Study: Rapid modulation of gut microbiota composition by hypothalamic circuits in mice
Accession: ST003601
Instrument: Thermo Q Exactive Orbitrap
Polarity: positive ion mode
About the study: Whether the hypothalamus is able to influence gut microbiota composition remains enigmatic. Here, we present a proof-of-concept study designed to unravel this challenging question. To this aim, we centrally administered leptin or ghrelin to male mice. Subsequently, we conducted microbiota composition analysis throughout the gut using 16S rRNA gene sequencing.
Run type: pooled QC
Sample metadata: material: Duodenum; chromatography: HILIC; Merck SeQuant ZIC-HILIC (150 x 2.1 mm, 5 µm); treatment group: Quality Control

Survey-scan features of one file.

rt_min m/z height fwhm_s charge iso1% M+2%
23.49 115.0502 2.1e4 35 - - -
23.49 392.3149 2.1e4 45 - - -
23.49 252.8998 2.0e4 38 - - -
23.49 186.1237 2.0e4 38 - - -
23.59 82.0481 5.6e5 39 - - -
23.59 79.9898 5.4e5 35 - - -
23.59 141.1134 5.2e5 39 - - -
23.59 94.0620 3.4e5 13 - - -
23.59 114.0623 1.9e5 42 - - -
23.59 79.0431 1.6e5 13 - - -
23.59 135.0028 7.3e4 235 - - -
23.59 138.1157 5.0e4 10 - - -
23.59 166.0805 3.7e4 80 - - -
23.59 154.0974 3.0e4 122 - - -
23.59 77.0427 2.8e4 35 - - -
23.59 198.0042 2.5e4 52 - - -
23.59 163.1327 2.3e4 45 - - -
23.59 124.0888 2.1e4 68 - - -
23.59 283.1032 2.1e4 39 - - -
23.59 236.9069 2.0e4 19 - - -
23.65 183.0098 3.4e4 135 - - -
23.65 639.5735 3.2e4 530 - - -
23.65 393.2969 2.7e4 125 - - -
23.70 182.0221 2.1e4 32 - - -
23.76 184.9855 4.3e5 84 - - -
23.76 186.9809 1.9e5 74 - - -
23.76 199.0011 1.8e5 77 - - -
23.76 181.0143 7.7e4 94 - - -
23.76 200.9966 6.8e4 68 - - -
23.76 203.9711 5.6e4 84 - - -
23.76 211.9462 3.7e4 74 - - -
23.76 111.0202 3.0e4 45 - - -
23.76 115.1229 2.7e4 52 - - -
23.76 188.9784 2.6e4 39 - - -
23.76 115.0725 2.5e4 16 - - -
23.76 145.0971 2.0e4 45 - - -
23.81 139.9878 1.8e5 87 - - -
23.81 243.0020 9.2e4 90 - - -
23.81 244.1905 2.0e4 80 - - -
24.03 228.0073 7.7e4 48 - - -
